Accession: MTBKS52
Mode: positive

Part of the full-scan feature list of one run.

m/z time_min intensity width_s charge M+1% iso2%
955.570 11.45 4.6e1 4 1 53 -
275.204 11.45 3.4e1 3 - - -
338.278 11.45 1.9e1 4 - - -
500.274 11.46 5.4e1 5 - - -
392.183 11.46 3.3e1 3 - - -
1004.513 11.46 2.5e1 4 - - -
410.190 11.46 2.5e1 3 - - -
1065.449 11.47 3.3e1 6 - - -
467.118 11.47 2.5e1 4 - - -
370.165 11.47 1.6e1 5 - - -
984.557 11.48 7.9e1 6 1 51 -
1009.506 11.48 6.0e1 6 1 47 -
558.167 11.48 5.7e1 4 - - -
561.178 11.48 5.3e1 4 - - -
559.170 11.48 4.7e1 5 - - -
229.051 11.48 3.5e1 8 - - -
1038.459 11.48 1.9e1 6 1 84 -
113.015 11.48 1.7e1 4 - - -
259.207 11.48 6.8e1 8 - - -
532.213 11.48 2.1e1 4 - - -
1031.482 11.48 2.1e1 5 1 89 -
1024.588 11.49 6.6e1 5 1 78 68
470.234 11.49 6.3e1 9 - - -
508.276 11.49 4.1e1 6 - - -
997.630 11.49 4.1e1 6 - - -
413.210 11.49 3.3e1 3 - - -
241.196 11.49 3.2e1 5 - - -
540.751 11.49 2.7e1 5 - - -
300.975 11.49 2.4e1 4 - - -
1047.577 11.49 1.9e1 3 - - -
1011.529 11.50 7.8e1 6 1 49 45
1039.671 11.50 6.7e1 4 1 67 -
412.208 11.50 6.6e1 5 - - -
1048.567 11.50 3.0e1 5 - - -
547.294 11.50 2.8e1 3 - - -
490.261 11.50 2.7e1 7 - - -
506.260 11.50 2.7e1 4 - - -
1066.448 11.50 2.5e1 4 - - -
541.760 11.50 2.3e1 3 - - -
576.252 11.50 2.1e1 4 - - -
1077.513 11.50 1.7e1 3 - - -
521.754 11.51 3.3e1 5 - - -
443.199 11.51 2.1e1 4 - - -
1014.543 11.51 2.0e1 5 - - -
287.630 11.52 3.5e1 8 - - -
288.632 11.52 3.2e1 3 - - -
453.248 11.52 2.7e1 4 - - -
998.641 11.52 2.3e1 5 - - -
143.960 11.52 1.8e1 5 - - -
546.791 11.52 1.7e1 4 - - -
139.988 11.53 3.3e1 10 - - -
184.986 11.53 2.5e1 5 - - -
544.319 11.53 2.5e1 4 - - -
560.177 11.53 2.1e1 4 - - -
1009.520 11.54 1.8e1 3 - - -
1056.633 11.56 7.2e1 5 1 54 -
993.596 11.57 2.9e1 2 - - -
140.994 11.57 2.1e1 6 - - -
569.238 11.58 4.9e1 6 - - -
632.206 11.58 2.1e1 4 - - -
269.177 11.58 2.1e1 2 - - -
512.250 11.58 1.9e1 3 - - -
130.967 11.58 1.7e1 10 - - -
497.311 11.59 7.4e1 7 1 32 -
511.254 11.59 6.4e1 4 - - -
571.238 11.59 5.7e1 5 1 34 30
569.248 11.59 5.3e1 5 - - -
515.326 11.59 3.8e1 6 - - -
545.777 11.59 3.4e1 4 - - -
553.277 11.59 2.3e1 7 - - -
617.245 11.59 2.2e1 8 - - -
619.252 11.59 2.1e1 4 - - -
407.187 11.59 2.1e1 6 - - -
1082.534 11.59 1.9e1 5 - - -
543.281 11.59 7.8e1 4 2 52 -
596.307 11.59 2.3e1 6 - - -
635.201 11.60 4.8e1 5 1 45 53
243.211 11.60 4.4e1 4 - - -
561.269 11.60 3.8e1 7 - - -
633.194 11.61 3.3e1 7 - - -
184.983 11.61 1.9e1 7 - - -
487.237 11.64 2.0e1 5 - - -
143.964 11.64 1.9e1 3 - - -
311.032 11.64 1.9e1 5 - - -
677.379 11.66 1.8e1 4 - - -
186.957 11.67 2.3e1 4 - - -
140.995 11.67 1.6e1 4 - - -
619.284 11.70 7.4e1 5 - - -
338.275 11.70 5.7e1 8 - - -
653.230 11.70 2.2e1 6 - - -
650.223 11.70 1.7e1 3 - - -
598.300 11.72 3.0e1 8 - - -
130.968 11.73 1.8e1 5 - - -
143.961 11.74 3.3e1 4 - - -
115.966 11.74 2.6e1 17 - - -
110.020 11.75 2.8e1 7 - - -
280.240 11.75 5.0e1 7 - - -
524.291 11.76 1.9e1 5 - - -
111.519 11.77 3.0e1 12 - - -
1102.808 11.77 1.6e1 9 - - -
141.985 11.79 1.7e1 5 - - -
454.291 11.81 5.1e1 3 - - -
523.285 11.81 4.4e1 4 - - -
113.961 11.81 3.5e1 4 - - -
115.964 11.81 2.1e1 10 - - -
128.951 11.83 2.7e1 14 - - -
184.988 11.83 2.7e1 5 - - -
141.959 11.84 3.8e1 17 - - -
130.967 11.86 2.0e1 4 - - -
471.249 11.91 4.9e1 8 - - -
337.272 11.91 1.6e1 7 - - -
507.277 11.92 5.2e1 6 - - -
253.050 11.92 2.2e1 5 - - -
433.237 11.93 6.8e1 6 - - -
158.960 11.93 5.0e1 4 - - -
184.985 11.93 2.7e1 8 - - -
529.254 11.94 4.7e1 7 1 35 -
130.970 11.94 1.6e1 5 - - -
139.990 11.95 4.4e1 30 - - -
455.219 11.95 3.8e1 6 1 26 -
434.248 11.95 2.1e1 5 - - -
140.994 11.96 2.2e1 6 - - -
465.262 11.96 1.7e1 3 - - -
434.238 11.97 1.9e1 9 - - -
182.973 12.00 2.7e1 5 - - -
677.373 12.00 2.1e1 5 - - -
143.961 12.02 2.9e1 13 - - -
110.018 12.02 2.8e1 28 - - -
445.314 12.03 4.2e1 2 - - -
113.018 12.03 1.7e1 7 - - -
313.245 12.03 4.0e1 5 - - -
380.334 12.03 2.3e1 4 - - -
703.401 12.03 1.8e1 6 - - -
141.958 12.04 3.2e1 4 - - -
433.236 12.04 3.1e1 4 - - -
401.286 12.05 5.2e1 8 - - -
440.365 12.05 2.5e1 4 - - -
357.259 12.06 5.3e1 5 1 25 -
141.963 12.07 3.9e1 10 - - -
139.993 12.07 3.1e1 4 - - -
112.517 12.07 2.0e1 20 - - -
128.951 12.07 1.7e1 5 - - -
241.890 12.08 1.7e1 5 - - -
436.281 12.10 3.7e1 4 - - -
476.267 12.11 2.1e1 4 - - -
278.188 12.12 2.1e1 6 - - -
262.146 12.14 3.0e1 5 - - -
518.324 12.16 6.5e1 6 - - -
518.318 12.17 6.8e1 3 - - -
480.306 12.18 5.1e1 4 - - -
297.143 12.18 1.7e1 6 - - -
335.255 12.19 2.8e1 5 - - -
619.281 12.19 2.6e1 8 - - -
139.990 12.25 5.2e1 14 - - -
544.335 12.25 3.4e1 4 - - -
111.520 12.25 3.3e1 44 - - -
433.234 12.25 2.9e1 6 - - -
128.953 12.26 2.0e1 10 - - -
141.962 12.27 3.8e1 4 - - -
115.965 12.27 2.6e1 21 - - -
679.423 12.28 2.1e1 10 - - -
415.225 12.30 2.7e1 3 - - -
143.961 12.33 3.2e1 17 - - -
141.958 12.34 2.9e1 2 - - -
433.236 12.34 2.5e1 9 - - -
139.988 12.35 5.3e1 14 - - -
140.995 12.36 2.7e1 24 - - -
178.993 12.37 1.9e1 4 - - -
113.964 12.38 3.5e1 29 - - -
703.390 12.38 1.8e1 5 - - -
112.517 12.39 2.1e1 11 - - -
115.964 12.40 2.5e1 8 - - -
143.960 12.41 3.0e1 11 - - -
335.260 12.41 7.9e1 9 - - -
184.988 12.41 3.8e1 28 - - -
529.260 12.44 2.1e1 3 - - -
158.963 12.46 3.6e1 13 - - -
145.960 12.48 1.8e1 4 - - -
141.960 12.49 3.7e1 10 - - -
355.286 12.50 1.9e1 5 - - -
141.985 12.51 2.5e1 4 - - -
165.989 12.52 1.8e1 13 - - -
130.969 12.52 1.7e1 6 - - -
544.336 12.54 2.2e1 6 - - -
139.988 12.57 5.8e1 4 - - -
115.967 12.57 3.0e1 18 - - -
140.993 12.57 2.4e1 5 - - -
149.022 12.58 5.6e1 7 - - -
115.964 12.59 2.8e1 8 - - -
186.977 12.59 2.8e1 6 - - -
141.989 12.61 2.4e1 5 - - -
223.990 12.61 2.2e1 5 - - -
145.958 12.63 1.9e1 8 - - -
141.962 12.64 2.8e1 5 - - -
110.018 12.67 3.3e1 47 - - -
580.329 12.68 1.7e1 4 - - -
113.013 12.69 2.5e1 9 - - -
142.996 12.69 1.7e1 5 - - -
182.969 12.70 2.9e1 3 - - -
158.961 12.70 2.8e1 5 - - -
